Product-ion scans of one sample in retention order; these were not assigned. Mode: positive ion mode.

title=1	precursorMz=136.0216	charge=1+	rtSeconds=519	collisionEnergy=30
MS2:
52.143 : 0.118
54.224 : 0.107
61.099 : 0.105
62.036 : 0.108
67.873 : 1.000
86.339 : 0.111
97.422 : 0.265
97.428 : 0.277
136.022 : 0.378
//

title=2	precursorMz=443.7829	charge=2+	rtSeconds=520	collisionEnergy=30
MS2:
68.989 : 0.076
73.029 : 0.242
80.055 : 0.181
87.044 : 0.172
89.060 : 1.000
102.067 : 0.140
117.091 : 0.268
133.086 : 0.568
177.112 : 0.303
199.125 : 0.166
221.138 : 0.225
243.152 : 0.092
253.165 : 0.081
427.291 : 0.360
//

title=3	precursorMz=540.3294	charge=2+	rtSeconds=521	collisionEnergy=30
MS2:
87.044 : 0.563
89.060 : 1.000
97.425 : 0.118
103.039 : 0.574
133.086 : 0.564
147.065 : 0.085
177.112 : 0.213
207.639 : 0.079
221.139 : 0.091
229.652 : 0.094
251.665 : 0.095
522.813 : 0.096
523.312 : 0.103
531.819 : 0.110
//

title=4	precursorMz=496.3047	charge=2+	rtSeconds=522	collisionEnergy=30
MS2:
73.029 : 0.124
80.055 : 0.060
87.044 : 0.416
89.060 : 1.000
102.068 : 0.068
103.039 : 0.742
131.070 : 0.079
133.086 : 0.547
147.065 : 0.073
177.112 : 0.241
221.138 : 0.092
229.652 : 0.066
479.280 : 0.061
487.794 : 0.144
//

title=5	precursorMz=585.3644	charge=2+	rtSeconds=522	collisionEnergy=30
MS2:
87.044 : 1.000
89.060 : 0.729
113.060 : 0.078
131.070 : 0.109
133.086 : 0.448
175.096 : 0.057
177.112 : 0.164
221.139 : 0.063
228.644 : 0.065
250.656 : 0.064
272.670 : 0.061
558.840 : 0.127
567.847 : 0.105
585.368 : 0.121
//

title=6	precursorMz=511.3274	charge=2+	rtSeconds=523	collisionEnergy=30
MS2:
73.029 : 0.138
80.055 : 0.104
87.044 : 0.173
89.060 : 1.000
102.068 : 0.101
103.039 : 0.088
133.086 : 0.605
177.112 : 0.253
221.139 : 0.145
229.652 : 0.079
243.152 : 0.086
494.302 : 0.121
502.815 : 0.183
503.317 : 0.091
//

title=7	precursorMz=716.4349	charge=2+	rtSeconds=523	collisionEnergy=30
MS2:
111.044 : 0.106
133.086 : 1.000
137.060 : 0.081
155.071 : 0.085
177.112 : 0.272
221.138 : 0.073
239.150 : 0.088
283.176 : 0.085
327.201 : 0.085
699.410 : 0.508
699.910 : 0.172
700.409 : 0.065
707.922 : 0.412
708.425 : 0.179
//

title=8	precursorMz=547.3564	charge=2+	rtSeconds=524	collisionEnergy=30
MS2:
87.044 : 0.279
89.060 : 1.000
97.424 : 0.051
103.039 : 0.094
131.070 : 0.061
133.086 : 0.639
177.112 : 0.236
221.139 : 0.071
538.845 : 0.231
539.347 : 0.083
547.357 : 0.148
1031.618 : 0.084
1048.646 : 0.197
1049.650 : 0.084
//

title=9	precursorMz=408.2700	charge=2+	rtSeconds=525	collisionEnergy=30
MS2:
59.050 : 0.850
67.832 : 0.846
80.055 : 0.133
87.044 : 0.196
89.060 : 1.000
90.226 : 0.122
97.423 : 0.417
103.075 : 0.857
117.055 : 0.147
133.086 : 0.571
147.102 : 0.244
177.114 : 0.276
261.160 : 0.612
399.757 : 0.237
//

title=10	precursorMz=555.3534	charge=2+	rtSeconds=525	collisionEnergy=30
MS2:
80.055 : 0.110
87.044 : 0.222
89.060 : 1.000
97.426 : 0.101
102.068 : 0.082
133.086 : 0.633
177.112 : 0.250
221.139 : 0.122
243.151 : 0.067
251.665 : 0.066
516.314 : 0.094
524.829 : 0.189
525.328 : 0.069
546.840 : 0.069
//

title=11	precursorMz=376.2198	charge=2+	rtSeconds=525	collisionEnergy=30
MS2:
59.050 : 0.638
67.856 : 0.181
67.860 : 0.353
73.029 : 0.323
80.055 : 0.170
87.044 : 0.191
89.060 : 1.000
97.424 : 0.246
102.068 : 0.165
117.055 : 0.993
120.081 : 0.248
133.086 : 0.593
177.112 : 0.266
221.140 : 0.121
//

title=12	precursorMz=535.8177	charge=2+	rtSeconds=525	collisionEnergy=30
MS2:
87.044 : 0.124
89.060 : 1.000
133.086 : 0.586
134.089 : 0.113
177.112 : 0.236
188.103 : 0.102
232.129 : 0.099
254.143 : 0.104
526.833 : 0.098
527.306 : 0.216
745.416 : 0.161
789.448 : 0.164
833.470 : 0.165
877.500 : 0.158
//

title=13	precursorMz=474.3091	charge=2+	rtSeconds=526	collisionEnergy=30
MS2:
73.029 : 0.233
80.055 : 0.170
87.044 : 0.170
89.060 : 1.000
102.068 : 0.175
124.081 : 0.106
133.086 : 0.660
177.112 : 0.227
193.050 : 0.348
221.139 : 0.141
237.076 : 0.295
243.151 : 0.118
428.263 : 0.136
436.777 : 0.100
//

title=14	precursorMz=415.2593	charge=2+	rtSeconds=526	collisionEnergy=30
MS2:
59.050 : 0.069
67.843 : 0.157
73.029 : 0.905
80.055 : 0.111
87.044 : 0.127
89.060 : 1.000
102.068 : 0.153
117.055 : 0.107
133.086 : 0.502
177.112 : 0.188
199.125 : 0.092
221.139 : 0.126
384.235 : 0.227
384.737 : 0.105
//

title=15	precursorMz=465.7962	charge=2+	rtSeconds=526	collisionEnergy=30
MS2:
73.029 : 0.243
80.055 : 0.141
87.044 : 0.172
89.060 : 1.000
102.067 : 0.118
124.081 : 0.067
133.086 : 0.562
155.099 : 0.075
177.113 : 0.267
199.125 : 0.086
221.139 : 0.208
243.152 : 0.088
340.139 : 0.044
412.285 : 0.057
//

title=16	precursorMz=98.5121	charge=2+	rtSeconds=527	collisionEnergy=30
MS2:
53.039 : 0.108
55.055 : 0.105
57.935 : 0.140
69.112 : 0.138
70.066 : 0.120
72.938 : 0.203
79.055 : 0.343
81.070 : 1.000
87.004 : 0.359
88.004 : 0.118
98.512 : 0.109
113.964 : 0.157
131.974 : 0.126
180.955 : 0.073
//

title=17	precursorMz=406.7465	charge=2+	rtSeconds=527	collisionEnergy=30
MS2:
59.050 : 0.109
67.855 : 0.206
73.029 : 0.890
80.055 : 0.125
87.044 : 0.168
89.060 : 1.000
97.427 : 0.098
102.068 : 0.124
117.055 : 0.165
124.081 : 0.097
133.086 : 0.516
177.112 : 0.232
199.126 : 0.110
221.138 : 0.167
//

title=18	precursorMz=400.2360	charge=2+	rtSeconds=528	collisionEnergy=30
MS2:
59.050 : 0.536
73.029 : 1.000
87.044 : 0.492
89.060 : 0.942
103.039 : 0.508
103.076 : 0.103
117.055 : 0.831
129.055 : 0.140
133.086 : 0.601
147.066 : 0.161
177.113 : 0.191
369.212 : 0.201
377.727 : 0.132
382.719 : 0.192
//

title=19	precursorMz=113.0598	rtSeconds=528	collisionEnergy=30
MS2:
53.560 : 0.206
55.558 : 0.164
67.870 : 0.670
67.875 : 1.000
74.746 : 0.174
97.422 : 0.464
97.428 : 0.333
//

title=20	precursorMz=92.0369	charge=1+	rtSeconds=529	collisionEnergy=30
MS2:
52.019 : 0.959
59.931 : 0.344
89.002 : 1.000
//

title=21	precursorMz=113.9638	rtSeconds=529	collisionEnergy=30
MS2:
55.531 : 0.125
57.672 : 0.125
64.675 : 0.113
67.863 : 1.000
87.002 : 0.136
97.424 : 0.579
//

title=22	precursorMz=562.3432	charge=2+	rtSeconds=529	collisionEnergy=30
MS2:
80.055 : 0.086
87.044 : 0.514
89.060 : 1.000
103.039 : 0.674
131.071 : 0.103
133.086 : 0.584
147.065 : 0.091
177.112 : 0.231
191.092 : 0.091
221.139 : 0.146
251.665 : 0.091
536.314 : 0.102
544.825 : 0.224
562.338 : 0.156
//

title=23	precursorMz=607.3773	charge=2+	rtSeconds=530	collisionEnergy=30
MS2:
87.044 : 1.000
89.060 : 0.720
113.060 : 0.077
117.091 : 0.068
131.070 : 0.103
133.086 : 0.622
177.112 : 0.224
221.139 : 0.079
228.645 : 0.110
250.657 : 0.063
359.160 : 0.073
580.854 : 0.121
581.354 : 0.078
589.856 : 0.076
//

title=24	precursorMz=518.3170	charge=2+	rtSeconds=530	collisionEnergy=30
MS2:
73.029 : 0.129
87.044 : 0.364
89.060 : 1.000
102.068 : 0.085
103.039 : 0.741
103.075 : 0.074
131.070 : 0.114
133.086 : 0.654
147.065 : 0.081
177.112 : 0.227
221.138 : 0.123
464.268 : 0.100
501.293 : 0.070
509.803 : 0.167
//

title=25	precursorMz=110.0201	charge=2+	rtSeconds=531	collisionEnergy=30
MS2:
62.828 : 0.140
68.177 : 1.000
79.959 : 0.151
97.425 : 0.513
115.490 : 0.144
116.110 : 0.139
136.944 : 0.153
137.493 : 0.159
172.675 : 0.151
211.016 : 0.150
219.543 : 0.159
//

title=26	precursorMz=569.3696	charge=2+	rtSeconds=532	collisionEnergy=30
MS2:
87.044 : 0.242
89.060 : 1.000
102.067 : 0.045
103.039 : 0.057
131.070 : 0.061
133.086 : 0.591
177.112 : 0.219
221.139 : 0.093
560.857 : 0.132
561.358 : 0.071
569.372 : 0.128
1075.638 : 0.044
1092.678 : 0.138
1093.674 : 0.054
//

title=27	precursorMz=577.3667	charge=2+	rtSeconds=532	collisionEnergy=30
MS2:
80.055 : 0.087
87.044 : 0.214
89.060 : 1.000
102.068 : 0.087
133.086 : 0.633
177.112 : 0.225
199.126 : 0.059
221.139 : 0.148
229.652 : 0.067
251.665 : 0.086
538.328 : 0.069
546.840 : 0.142
547.343 : 0.083
568.854 : 0.116
//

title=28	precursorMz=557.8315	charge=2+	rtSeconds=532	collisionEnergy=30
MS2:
87.044 : 0.134
89.060 : 1.000
90.063 : 0.101
133.086 : 0.490
177.112 : 0.211
188.103 : 0.096
232.129 : 0.105
548.845 : 0.113
549.319 : 0.212
557.833 : 0.133
789.442 : 0.098
833.473 : 0.156
877.498 : 0.161
921.522 : 0.142
//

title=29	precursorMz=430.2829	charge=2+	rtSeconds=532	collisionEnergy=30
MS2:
68.759 : 0.218
73.029 : 0.187
87.044 : 0.162
89.060 : 1.000
103.075 : 0.724
133.086 : 0.536
147.101 : 0.199
177.113 : 0.216
221.139 : 0.094
236.660 : 0.109
237.076 : 0.127
258.674 : 0.087
421.772 : 0.270
422.272 : 0.110
//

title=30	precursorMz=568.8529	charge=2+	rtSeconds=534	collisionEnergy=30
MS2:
80.055 : 0.079
87.044 : 0.216
89.060 : 1.000
102.068 : 0.071
103.039 : 0.053
124.081 : 0.046
131.070 : 0.057
133.086 : 0.683
177.112 : 0.279
199.125 : 0.096
207.639 : 0.045
221.139 : 0.173
229.652 : 0.054
243.151 : 0.057
//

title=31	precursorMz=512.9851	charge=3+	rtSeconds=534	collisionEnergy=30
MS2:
113.060 : 0.094
133.086 : 1.000
155.071 : 0.078
177.112 : 0.302
195.123 : 0.125
239.149 : 0.094
283.176 : 0.128
327.201 : 0.087
371.229 : 0.092
459.279 : 0.079
495.960 : 0.344
496.293 : 0.240
496.627 : 0.095
501.635 : 0.090
//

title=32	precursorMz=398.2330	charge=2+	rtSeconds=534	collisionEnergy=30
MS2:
59.050 : 0.566
67.833 : 0.385
73.029 : 0.371
80.055 : 0.188
87.044 : 0.214
89.060 : 1.000
97.424 : 0.242
102.068 : 0.130
117.055 : 0.870
124.081 : 0.118
133.086 : 0.580
155.099 : 0.091
177.113 : 0.280
199.125 : 0.109
//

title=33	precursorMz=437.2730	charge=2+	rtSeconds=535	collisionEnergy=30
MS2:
67.825 : 0.092
73.029 : 1.000
80.055 : 0.171
87.044 : 0.189
89.060 : 0.909
102.068 : 0.165
117.055 : 0.085
133.086 : 0.575
146.094 : 0.098
177.112 : 0.188
221.139 : 0.119
406.249 : 0.254
414.762 : 0.078
415.262 : 0.084
//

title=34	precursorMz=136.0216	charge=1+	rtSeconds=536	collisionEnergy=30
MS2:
53.230 : 0.284
69.778 : 0.358
69.781 : 0.403
72.425 : 0.265
97.424 : 0.440
111.627 : 0.266
134.426 : 0.271
136.021 : 1.000
//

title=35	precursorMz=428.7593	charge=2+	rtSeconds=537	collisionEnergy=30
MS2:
73.029 : 1.000
73.065 : 0.051
80.055 : 0.120
87.044 : 0.139
89.060 : 0.965
102.068 : 0.124
117.055 : 0.174
124.081 : 0.061
133.086 : 0.564
177.112 : 0.235
199.125 : 0.093
221.139 : 0.148
243.152 : 0.061
406.248 : 0.091
//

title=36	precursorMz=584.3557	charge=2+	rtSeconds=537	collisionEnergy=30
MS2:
87.044 : 0.466
89.060 : 1.000
102.068 : 0.079
103.039 : 0.619
131.070 : 0.106
133.086 : 0.625
147.065 : 0.124
177.112 : 0.230
221.139 : 0.093
229.652 : 0.077
566.839 : 0.159
567.340 : 0.113
575.844 : 0.120
584.357 : 0.189
//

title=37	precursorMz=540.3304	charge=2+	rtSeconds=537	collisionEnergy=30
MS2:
80.055 : 0.065
87.044 : 0.346
89.060 : 1.000
90.063 : 0.051
97.423 : 0.088
103.039 : 0.570
131.071 : 0.089
133.086 : 0.589
175.096 : 0.069
177.112 : 0.209
221.140 : 0.054
531.817 : 0.095
532.318 : 0.050
540.331 : 0.062
//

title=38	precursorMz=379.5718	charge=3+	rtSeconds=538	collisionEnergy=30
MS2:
80.055 : 0.215
87.044 : 0.133
89.060 : 1.000
90.063 : 0.051
102.067 : 0.212
124.081 : 0.130
133.086 : 0.723
146.094 : 0.046
155.099 : 0.106
177.112 : 0.377
199.125 : 0.127
221.139 : 0.144
339.053 : 0.051
357.063 : 0.092
//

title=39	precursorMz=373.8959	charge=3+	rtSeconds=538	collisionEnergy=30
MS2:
80.055 : 0.333
87.044 : 0.137
89.060 : 1.000
97.425 : 0.052
102.068 : 0.270
124.081 : 0.153
133.086 : 0.764
146.094 : 0.065
155.099 : 0.136
164.104 : 0.057
177.112 : 0.305
199.126 : 0.073
221.140 : 0.078
283.175 : 0.054
//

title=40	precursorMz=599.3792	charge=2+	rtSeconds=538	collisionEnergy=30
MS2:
87.044 : 0.208
89.060 : 1.000
102.068 : 0.100
124.081 : 0.065
133.086 : 0.736
177.112 : 0.290
221.139 : 0.117
229.652 : 0.065
251.665 : 0.094
273.678 : 0.061
568.853 : 0.118
590.867 : 0.179
591.369 : 0.077
599.383 : 0.099
//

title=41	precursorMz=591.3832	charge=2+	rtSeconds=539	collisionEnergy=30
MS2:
87.044 : 0.247
89.060 : 1.000
103.039 : 0.058
117.091 : 0.045
131.070 : 0.071
133.086 : 0.652
177.112 : 0.239
199.126 : 0.056
221.139 : 0.114
243.151 : 0.046
343.166 : 0.109
582.869 : 0.102
591.378 : 0.108
1136.693 : 0.089
//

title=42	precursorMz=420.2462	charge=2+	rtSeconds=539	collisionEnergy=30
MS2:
59.050 : 0.230
73.029 : 0.392
80.055 : 0.165
87.044 : 0.259
89.060 : 1.000
97.421 : 0.117
97.428 : 0.174
102.068 : 0.156
117.055 : 0.373
133.086 : 0.500
155.099 : 0.078
177.113 : 0.280
199.125 : 0.117
221.139 : 0.098
//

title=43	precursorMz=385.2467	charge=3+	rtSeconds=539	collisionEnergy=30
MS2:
80.055 : 0.171
87.044 : 0.183
89.060 : 1.000
102.068 : 0.166
124.081 : 0.093
131.070 : 0.075
133.086 : 0.831
155.100 : 0.193
177.112 : 0.440
199.125 : 0.185
221.139 : 0.203
243.152 : 0.126
251.666 : 0.055
459.281 : 0.077
//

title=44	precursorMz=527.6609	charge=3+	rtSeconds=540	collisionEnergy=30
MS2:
131.070 : 0.066
133.086 : 1.000
155.071 : 0.064
177.112 : 0.354
195.122 : 0.080
239.150 : 0.102
283.175 : 0.115
327.202 : 0.076
415.254 : 0.077
510.637 : 0.171
510.970 : 0.206
511.302 : 0.092
516.314 : 0.071
516.646 : 0.105
//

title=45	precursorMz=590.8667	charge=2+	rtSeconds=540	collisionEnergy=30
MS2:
87.044 : 0.227
89.060 : 1.000
102.068 : 0.078
103.039 : 0.050
131.070 : 0.052
133.086 : 0.694
155.100 : 0.047
177.112 : 0.302
199.126 : 0.069
221.139 : 0.175
229.652 : 0.050
243.152 : 0.075
251.665 : 0.046
343.166 : 0.066
//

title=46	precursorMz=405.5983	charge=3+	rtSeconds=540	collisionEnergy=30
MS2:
87.044 : 0.202
89.060 : 1.000
97.425 : 0.070
102.068 : 0.215
117.055 : 0.083
124.081 : 0.136
133.086 : 0.833
155.099 : 0.145
177.112 : 0.402
199.125 : 0.192
221.139 : 0.297
243.151 : 0.088
265.165 : 0.081
394.248 : 0.072
//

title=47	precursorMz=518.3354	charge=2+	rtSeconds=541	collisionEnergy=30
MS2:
73.029 : 0.166
80.055 : 0.161
87.044 : 0.154
89.060 : 0.924
102.067 : 0.101
133.086 : 0.649
149.023 : 0.105
177.112 : 0.242
193.050 : 0.775
221.139 : 0.180
229.651 : 0.146
237.076 : 1.000
251.664 : 0.101
509.823 : 0.095
//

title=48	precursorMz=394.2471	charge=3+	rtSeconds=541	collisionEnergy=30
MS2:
87.044 : 0.146
89.060 : 1.000
97.424 : 0.057
102.068 : 0.211
124.081 : 0.137
133.086 : 0.682
134.089 : 0.045
155.100 : 0.100
164.105 : 0.044
177.112 : 0.376
199.125 : 0.116
221.139 : 0.157
269.121 : 0.099
283.176 : 0.045
//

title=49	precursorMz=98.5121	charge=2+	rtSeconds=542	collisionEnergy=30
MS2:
53.039 : 0.085
55.055 : 0.110
57.935 : 0.141
68.153 : 0.385
70.066 : 0.149
71.050 : 0.116
72.938 : 0.227
79.055 : 0.263
81.070 : 1.000
87.004 : 0.208
88.005 : 0.090
97.010 : 0.098
113.964 : 0.227
131.974 : 0.097
//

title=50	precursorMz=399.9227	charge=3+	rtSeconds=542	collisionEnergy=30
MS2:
87.044 : 0.199
89.060 : 1.000
102.068 : 0.204
124.081 : 0.086
133.086 : 0.732
146.094 : 0.054
155.099 : 0.097
177.112 : 0.392
199.125 : 0.124
221.139 : 0.195
237.076 : 0.054
243.151 : 0.065
265.165 : 0.049
283.174 : 0.060
//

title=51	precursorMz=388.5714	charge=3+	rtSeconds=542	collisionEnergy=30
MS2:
87.044 : 0.161
89.060 : 1.000
90.063 : 0.045
102.068 : 0.290
111.073 : 0.043
124.081 : 0.162
133.086 : 0.888
146.094 : 0.101
155.099 : 0.104
164.105 : 0.062
177.112 : 0.392
199.126 : 0.076
221.139 : 0.103
283.175 : 0.052
//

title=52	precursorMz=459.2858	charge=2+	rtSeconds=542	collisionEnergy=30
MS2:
67.854 : 0.115
73.029 : 0.941
80.055 : 0.140
87.044 : 0.224
89.060 : 1.000
102.068 : 0.133
117.055 : 0.103
133.086 : 0.627
177.112 : 0.209
221.139 : 0.175
428.262 : 0.133
428.761 : 0.105
436.775 : 0.120
437.276 : 0.097
//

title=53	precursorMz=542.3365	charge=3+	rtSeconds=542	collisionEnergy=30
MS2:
113.060 : 0.077
131.070 : 0.081
133.086 : 1.000
177.112 : 0.321
221.139 : 0.090
239.149 : 0.076
283.175 : 0.078
327.202 : 0.105
415.257 : 0.087
525.311 : 0.250
525.645 : 0.267
525.978 : 0.078
530.986 : 0.180
531.321 : 0.091
//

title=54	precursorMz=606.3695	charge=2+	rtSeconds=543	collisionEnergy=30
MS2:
87.044 : 0.525
89.060 : 1.000
102.068 : 0.089
103.039 : 0.659
131.071 : 0.103
133.086 : 0.685
147.065 : 0.158
177.112 : 0.219
221.138 : 0.118
229.652 : 0.122
588.851 : 0.238
589.356 : 0.086
597.854 : 0.088
606.371 : 0.286
//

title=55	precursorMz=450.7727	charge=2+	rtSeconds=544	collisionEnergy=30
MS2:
67.822 : 0.180
73.029 : 1.000
80.055 : 0.137
87.044 : 0.192
89.060 : 0.986
102.068 : 0.107
117.055 : 0.172
124.081 : 0.105
133.086 : 0.556
146.094 : 0.062
177.112 : 0.309
199.125 : 0.073
221.139 : 0.184
228.146 : 0.092
//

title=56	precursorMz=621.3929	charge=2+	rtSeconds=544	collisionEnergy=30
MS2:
87.044 : 0.274
89.060 : 1.000
97.426 : 0.075
102.068 : 0.102
131.071 : 0.074
133.086 : 0.879
177.112 : 0.313
221.138 : 0.139
229.652 : 0.113
251.666 : 0.085
590.868 : 0.145
612.882 : 0.148
613.383 : 0.075
621.384 : 0.088
//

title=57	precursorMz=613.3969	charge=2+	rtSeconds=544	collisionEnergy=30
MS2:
87.044 : 0.269
89.060 : 1.000
90.063 : 0.046
103.039 : 0.055
131.070 : 0.076
133.086 : 0.758
177.112 : 0.258
221.139 : 0.108
586.359 : 0.052
604.884 : 0.186
605.386 : 0.060
613.397 : 0.286
1180.728 : 0.136
1181.719 : 0.047
//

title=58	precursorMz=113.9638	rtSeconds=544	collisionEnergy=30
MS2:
53.731 : 0.479
61.723 : 0.495
70.213 : 1.000
78.522 : 0.482
89.432 : 0.474
92.721 : 0.539
//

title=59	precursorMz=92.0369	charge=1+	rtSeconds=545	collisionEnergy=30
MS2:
50.187 : 0.347
52.019 : 1.000
57.312 : 0.355
60.088 : 0.348
62.105 : 0.379
75.371 : 0.373
82.528 : 0.369
//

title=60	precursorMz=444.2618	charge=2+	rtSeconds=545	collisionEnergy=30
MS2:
73.029 : 1.000
87.044 : 0.696
89.060 : 0.955
103.039 : 0.509
109.057 : 0.077
117.055 : 0.545
131.070 : 0.112
133.086 : 0.693
147.065 : 0.098
177.113 : 0.188
221.139 : 0.120
413.239 : 0.139
426.744 : 0.175
427.246 : 0.122
//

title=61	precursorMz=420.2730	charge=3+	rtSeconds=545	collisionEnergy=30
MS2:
87.044 : 0.217
89.060 : 1.000
102.067 : 0.168
124.081 : 0.103
133.086 : 0.869
155.099 : 0.152
177.112 : 0.441
199.125 : 0.217
221.139 : 0.280
229.652 : 0.075
243.151 : 0.123
265.164 : 0.068
408.923 : 0.117
409.256 : 0.070
//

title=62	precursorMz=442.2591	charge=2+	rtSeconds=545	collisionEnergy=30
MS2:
67.784 : 0.085
67.788 : 0.069
73.029 : 0.625
80.055 : 0.179
87.044 : 0.228
89.060 : 1.000
97.427 : 0.066
102.067 : 0.187
117.054 : 0.164
133.086 : 0.597
177.112 : 0.284
199.125 : 0.119
221.139 : 0.104
243.151 : 0.076
//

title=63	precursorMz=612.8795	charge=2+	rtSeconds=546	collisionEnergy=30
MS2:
87.044 : 0.240
89.060 : 1.000
102.068 : 0.093
103.039 : 0.053
117.091 : 0.048
131.070 : 0.061
133.086 : 0.798
177.112 : 0.316
199.126 : 0.123
207.638 : 0.059
221.139 : 0.202
229.652 : 0.084
243.152 : 0.086
251.665 : 0.069
//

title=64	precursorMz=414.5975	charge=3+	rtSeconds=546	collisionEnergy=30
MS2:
87.044 : 0.219
89.060 : 1.000
97.426 : 0.056
102.068 : 0.222
117.091 : 0.055
124.081 : 0.132
133.086 : 0.856
146.094 : 0.073
155.099 : 0.134
177.112 : 0.421
199.126 : 0.185
221.139 : 0.302
243.152 : 0.155
283.176 : 0.063
//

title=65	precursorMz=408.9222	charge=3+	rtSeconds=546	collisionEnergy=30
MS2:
87.044 : 0.172
89.060 : 1.000
102.068 : 0.213
111.073 : 0.050
124.081 : 0.125
133.086 : 0.771
155.099 : 0.162
164.105 : 0.056
177.112 : 0.427
199.125 : 0.161
221.138 : 0.165
265.165 : 0.049
283.137 : 0.097
283.175 : 0.053
//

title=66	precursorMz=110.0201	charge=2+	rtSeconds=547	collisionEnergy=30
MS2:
51.682 : 0.506
52.773 : 0.557
69.566 : 1.000
79.799 : 0.486
84.178 : 0.590
97.424 : 0.831
101.330 : 0.506
104.033 : 0.511
123.559 : 0.529
165.107 : 0.567
177.499 : 0.561
198.512 : 0.557
//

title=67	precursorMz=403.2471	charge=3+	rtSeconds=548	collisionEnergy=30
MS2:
87.044 : 0.165
89.060 : 1.000
97.426 : 0.044
102.068 : 0.226
124.081 : 0.159
133.086 : 0.735
134.089 : 0.050
146.094 : 0.084
155.099 : 0.141
164.104 : 0.060
177.112 : 0.376
199.125 : 0.107
221.139 : 0.120
283.177 : 0.050
//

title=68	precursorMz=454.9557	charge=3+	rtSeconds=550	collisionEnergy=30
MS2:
97.423 : 0.284
102.068 : 0.215
113.060 : 0.141
117.091 : 0.142
124.080 : 0.201
131.070 : 0.292
133.086 : 1.000
146.094 : 0.154
177.112 : 0.539
199.126 : 0.224
221.138 : 0.211
229.651 : 0.146
250.659 : 0.123
443.276 : 0.150
//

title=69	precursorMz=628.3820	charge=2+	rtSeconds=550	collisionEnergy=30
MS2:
87.044 : 0.553
89.060 : 1.000
103.039 : 0.725
131.070 : 0.101
133.086 : 0.708
147.065 : 0.130
177.112 : 0.259
221.139 : 0.135
229.652 : 0.106
251.665 : 0.092
610.864 : 0.259
611.365 : 0.102
619.870 : 0.135
628.384 : 0.411
//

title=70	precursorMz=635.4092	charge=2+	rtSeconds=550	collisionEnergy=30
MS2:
89.060 : 1.000
102.068 : 0.051
103.039 : 0.055
117.091 : 0.051
131.070 : 0.068
133.086 : 0.728
177.112 : 0.254
221.138 : 0.131
229.652 : 0.042
243.152 : 0.046
626.897 : 0.152
627.397 : 0.096
635.408 : 0.261
1224.752 : 0.076
//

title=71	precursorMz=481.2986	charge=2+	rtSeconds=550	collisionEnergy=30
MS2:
68.059 : 0.096
73.029 : 0.999
80.055 : 0.205
87.044 : 0.236
89.060 : 1.000
102.068 : 0.213
117.055 : 0.111
124.081 : 0.144
133.086 : 0.618
177.112 : 0.235
221.139 : 0.176
229.652 : 0.097
450.276 : 0.132
458.789 : 0.142
//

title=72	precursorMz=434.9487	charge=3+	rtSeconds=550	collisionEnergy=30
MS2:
102.068 : 0.166
117.055 : 0.151
124.081 : 0.105
133.086 : 1.000
155.099 : 0.120
164.104 : 0.064
177.112 : 0.444
199.125 : 0.145
221.139 : 0.273
229.652 : 0.060
243.152 : 0.138
265.165 : 0.104
423.600 : 0.081
423.932 : 0.081
//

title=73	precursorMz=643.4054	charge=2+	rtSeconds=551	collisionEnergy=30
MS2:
89.060 : 1.000
102.068 : 0.090
117.091 : 0.064
133.086 : 0.828
177.112 : 0.291
221.139 : 0.138
229.653 : 0.115
243.152 : 0.068
251.665 : 0.118
273.678 : 0.076
612.884 : 0.061
634.893 : 0.296
635.394 : 0.130
643.408 : 0.259
//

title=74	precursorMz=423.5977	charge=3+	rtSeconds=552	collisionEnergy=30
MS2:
89.060 : 1.000
102.068 : 0.220
124.081 : 0.122
131.070 : 0.051
133.086 : 0.810
134.090 : 0.046
146.094 : 0.073
155.099 : 0.136
164.105 : 0.050
177.112 : 0.468
199.125 : 0.195
221.139 : 0.193
243.153 : 0.077
283.175 : 0.055
//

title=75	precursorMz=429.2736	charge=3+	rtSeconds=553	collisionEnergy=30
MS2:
89.060 : 1.000
102.068 : 0.205
124.081 : 0.111
131.070 : 0.051
133.086 : 0.878
134.089 : 0.050
146.094 : 0.053
155.099 : 0.124
177.112 : 0.480
199.125 : 0.207
221.139 : 0.292
243.152 : 0.109
251.665 : 0.045
265.165 : 0.089
//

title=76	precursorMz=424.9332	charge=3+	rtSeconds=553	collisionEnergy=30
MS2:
89.060 : 1.000
97.425 : 0.087
102.068 : 0.162
103.039 : 0.360
124.081 : 0.058
131.070 : 0.078
133.086 : 0.725
134.089 : 0.081
147.065 : 0.083
177.112 : 0.352
199.126 : 0.113
221.139 : 0.144
407.577 : 0.090
407.912 : 0.090
//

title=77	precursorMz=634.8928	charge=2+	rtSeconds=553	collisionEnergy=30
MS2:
89.060 : 1.000
102.068 : 0.075
103.039 : 0.045
117.091 : 0.055
124.081 : 0.048
131.070 : 0.056
133.086 : 0.763
177.112 : 0.316
199.125 : 0.099
207.639 : 0.050
221.139 : 0.176
229.652 : 0.100
243.152 : 0.080
251.665 : 0.070
//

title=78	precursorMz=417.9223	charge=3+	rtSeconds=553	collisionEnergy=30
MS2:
87.044 : 0.184
89.060 : 1.000
102.068 : 0.293
124.081 : 0.163
131.070 : 0.045
133.086 : 0.832
134.089 : 0.045
146.094 : 0.085
155.099 : 0.154
164.105 : 0.062
177.112 : 0.409
199.125 : 0.120
221.139 : 0.131
283.175 : 0.057
//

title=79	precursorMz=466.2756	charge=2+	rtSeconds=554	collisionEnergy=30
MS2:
73.029 : 0.632
80.055 : 0.092
87.044 : 0.622
89.060 : 1.000
103.039 : 0.465
103.075 : 0.099
117.055 : 0.683
131.070 : 0.094
133.086 : 0.538
177.113 : 0.246
180.102 : 0.145
221.636 : 0.081
303.172 : 0.086
443.763 : 0.084
//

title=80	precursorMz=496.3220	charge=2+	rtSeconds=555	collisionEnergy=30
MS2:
69.993 : 0.076
73.029 : 0.150
86.097 : 0.150
87.044 : 0.185
89.060 : 0.767
103.075 : 0.454
104.107 : 0.296
133.086 : 0.440
147.102 : 0.161
177.112 : 0.188
184.073 : 1.000
303.170 : 0.106
478.295 : 0.094
487.810 : 0.216
//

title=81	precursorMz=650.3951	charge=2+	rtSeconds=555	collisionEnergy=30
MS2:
103.039 : 0.915
131.070 : 0.164
133.086 : 1.000
147.065 : 0.203
177.112 : 0.365
191.091 : 0.126
221.138 : 0.194
229.651 : 0.135
251.664 : 0.127
273.678 : 0.103
632.876 : 0.315
633.375 : 0.199
641.883 : 0.198
650.396 : 0.718
//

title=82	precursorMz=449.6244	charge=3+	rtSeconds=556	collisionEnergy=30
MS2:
102.068 : 0.206
117.055 : 0.088
124.081 : 0.130
131.070 : 0.079
133.086 : 1.000
155.099 : 0.124
177.112 : 0.511
199.125 : 0.215
221.139 : 0.338
229.651 : 0.083
243.152 : 0.160
265.165 : 0.107
438.275 : 0.090
438.609 : 0.089
//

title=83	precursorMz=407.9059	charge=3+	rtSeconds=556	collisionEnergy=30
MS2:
87.044 : 0.526
89.060 : 1.000
102.068 : 0.229
103.039 : 0.396
124.081 : 0.145
131.070 : 0.130
133.086 : 0.803
146.094 : 0.109
155.099 : 0.136
168.107 : 0.088
177.112 : 0.369
199.125 : 0.088
221.138 : 0.125
352.223 : 0.212
//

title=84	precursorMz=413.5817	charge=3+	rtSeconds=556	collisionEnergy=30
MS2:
87.044 : 0.461
89.060 : 1.000
102.068 : 0.224
103.039 : 0.415
117.091 : 0.188
124.081 : 0.090
131.070 : 0.131
133.086 : 0.826
155.099 : 0.110
177.112 : 0.419
199.126 : 0.120
221.139 : 0.185
243.152 : 0.091
397.280 : 0.209
//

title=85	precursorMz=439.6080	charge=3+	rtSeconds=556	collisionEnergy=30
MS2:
102.067 : 0.191
103.039 : 0.570
124.081 : 0.118
129.055 : 0.093
131.070 : 0.152
133.086 : 1.000
147.065 : 0.110
175.096 : 0.130
177.112 : 0.408
199.125 : 0.189
221.139 : 0.239
243.152 : 0.076
422.257 : 0.203
422.588 : 0.091
//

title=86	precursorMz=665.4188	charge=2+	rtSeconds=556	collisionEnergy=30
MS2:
102.067 : 0.153
117.091 : 0.086
124.080 : 0.095
131.070 : 0.100
133.086 : 1.000
177.112 : 0.380
207.638 : 0.069
221.139 : 0.146
229.652 : 0.100
251.665 : 0.140
656.906 : 0.367
657.409 : 0.174
665.421 : 0.335
960.597 : 0.067
//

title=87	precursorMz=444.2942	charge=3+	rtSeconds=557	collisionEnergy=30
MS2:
102.068 : 0.235
117.091 : 0.056
124.081 : 0.132
131.070 : 0.076
133.086 : 1.000
134.089 : 0.055
155.099 : 0.136
177.112 : 0.573
199.125 : 0.176
207.639 : 0.066
221.139 : 0.316
243.152 : 0.118
265.164 : 0.070
283.173 : 0.080
//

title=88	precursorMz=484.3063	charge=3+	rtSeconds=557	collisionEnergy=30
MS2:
102.068 : 0.248
113.060 : 0.127
117.055 : 0.124
131.071 : 0.185
133.086 : 1.000
175.097 : 0.118
177.113 : 0.385
199.127 : 0.129
221.139 : 0.203
250.657 : 0.124
323.237 : 0.132
359.161 : 0.179
448.252 : 0.135
472.628 : 0.155
//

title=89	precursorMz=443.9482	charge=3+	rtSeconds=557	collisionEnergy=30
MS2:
102.068 : 0.202
124.081 : 0.093
131.071 : 0.067
133.086 : 1.000
146.094 : 0.053
155.099 : 0.140
164.105 : 0.066
177.112 : 0.501
199.126 : 0.229
207.639 : 0.058
221.139 : 0.274
229.652 : 0.070
243.152 : 0.105
265.164 : 0.094
//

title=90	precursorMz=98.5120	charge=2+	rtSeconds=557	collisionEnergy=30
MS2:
55.055 : 0.092
57.935 : 0.214
67.771 : 0.241
67.775 : 0.399
70.066 : 0.119
71.050 : 0.093
72.938 : 0.155
79.055 : 0.259
81.070 : 1.000
87.004 : 0.326
96.009 : 0.098
98.512 : 0.115
113.964 : 0.188
131.974 : 0.180
//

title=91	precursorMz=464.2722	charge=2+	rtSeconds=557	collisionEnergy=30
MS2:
68.048 : 0.216
73.029 : 0.318
80.055 : 0.173
87.044 : 0.344
89.060 : 1.000
102.068 : 0.158
103.039 : 0.082
117.055 : 0.564
131.071 : 0.070
133.086 : 0.488
155.099 : 0.117
177.112 : 0.316
199.126 : 0.135
221.139 : 0.175
//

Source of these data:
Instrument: Thermo Scientific Q Exactive Plus
